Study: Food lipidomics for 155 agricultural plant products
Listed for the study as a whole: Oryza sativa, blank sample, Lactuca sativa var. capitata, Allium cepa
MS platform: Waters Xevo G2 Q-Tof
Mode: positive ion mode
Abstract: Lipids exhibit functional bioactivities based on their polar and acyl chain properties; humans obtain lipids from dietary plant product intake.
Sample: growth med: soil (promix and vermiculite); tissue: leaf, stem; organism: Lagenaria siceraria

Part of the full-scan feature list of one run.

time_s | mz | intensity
109 | 512.4281 | 7.1e2
109 | 512.4147 | 8.7e2
109 | 603.4004 | 6.0e2
109 | 620.4179 | 5.4e2
109 | 349.2531 | 3.3e2
109 | 672.4098 | 3.3e2
109 | 547.3392 | 3.2e2
109 | 273.1500 | 7.0e2
109 | 199.1689 | 6.2e2
109 | 634.4202 | 4.9e2
109 | 255.2313 | 4.6e2
109 | 1088.8577 | 4.3e2
110 | 604.4049 | 5.4e2
110 | 418.3060 | 5.1e2
110 | 513.4276 | 4.5e2
110 | 989.8226 | 4.2e2
110 | 1026.8358 | 4.2e2
110 | 509.2758 | 3.4e2
110 | 1089.2175 | 3.1e2
110 | 468.3844 | 8.5e2
111 | 601.4320 | 1.2e3
111 | 190.9565 | 1.1e3
111 | 468.3951 | 7.3e2
111 | 381.2981 | 6.3e2
111 | 188.9513 | 6.0e2
111 | 620.4069 | 6.0e2
111 | 560.3538 | 4.1e2
111 | 318.3059 | 3.4e2
112 | 600.4123 | 6.5e2
112 | 574.3611 | 6.3e2
112 | 241.2136 | 3.8e2
112 | 583.4165 | 7.3e2
112 | 603.4109 | 4.7e2
112 | 1021.8333 | 4.5e2
112 | 597.3885 | 3.2e2
112 | 385.3053 | 8.4e2
112 | 1022.0690 | 6.0e2
112 | 407.3282 | 4.9e2
113 | 1022.5948 | 1.3e3
113 | 1022.0883 | 5.8e2
113 | 616.3956 | 3.8e2
113 | 129.1040 | 3.2e2
113 | 171.1467 | 8.2e2
113 | 584.4131 | 4.0e2
113 | 318.2956 | 3.6e2
113 | 424.3631 | 7.7e2
113 | 149.0262 | 3.7e2
113 | 672.4324 | 3.6e2
114 | 633.4059 | 3.4e2
114 | 170.1308 | 7.1e2
114 | 128.1062 | 6.4e2
114 | 241.2109 | 3.9e2
114 | 600.4196 | 6.4e2
114 | 616.2353 | 3.5e2
115 | 188.9565 | 9.0e2
115 | 363.3114 | 8.3e2
115 | 380.3360 | 4.7e2
116 | 171.1487 | 8.7e2
116 | 345.3157 | 5.4e2
116 | 301.2034 | 5.8e2
116 | 518.3154 | 4.8e2
116 | 616.4135 | 4.0e2
117 | 418.3033 | 1.5e3
117 | 618.4302 | 1.3e3
117 | 522.3513 | 1.3e3
117 | 129.1013 | 3.2e2
117 | 615.4109 | 3.1e2
117 | 436.2852 | 3.2e2
117 | 676.4524 | 7.1e2
118 | 335.2471 | 4.4e2
118 | 330.2945 | 3.9e2
118 | 111.0917 | 6.9e2
118 | 419.3045 | 5.1e2
118 | 149.9357 | 5.0e2
118 | 336.3153 | 4.1e2
118 | 319.2840 | 1.1e3
118 | 522.3578 | 9.7e2
118 | 676.4391 | 7.3e2
118 | 407.3085 | 6.0e2
118 | 336.2619 | 3.3e2
118 | 1038.8154 | 3.3e2
119 | 600.4111 | 6.9e2
119 | 394.2768 | 4.8e2
119 | 449.3199 | 4.4e2
119 | 384.3059 | 4.1e2
119 | 617.4275 | 3.6e2
119 | 615.4024 | 4.0e2
120 | 1036.8313 | 1.3e3
120 | 129.1045 | 3.7e2
120 | 1037.5738 | 1.3e3
120 | 243.2108 | 9.8e2
120 | 1378.7552 | 7.9e2
120 | 447.3326 | 6.1e2
120 | 1036.5740 | 5.8e2
120 | 188.9585 | 5.6e2
120 | 1089.2146 | 4.7e2
120 | 301.2127 | 4.1e2
120 | 1038.0714 | 3.3e2
120 | 1032.5919 | 3.3e2
121 | 409.3279 | 1.4e3
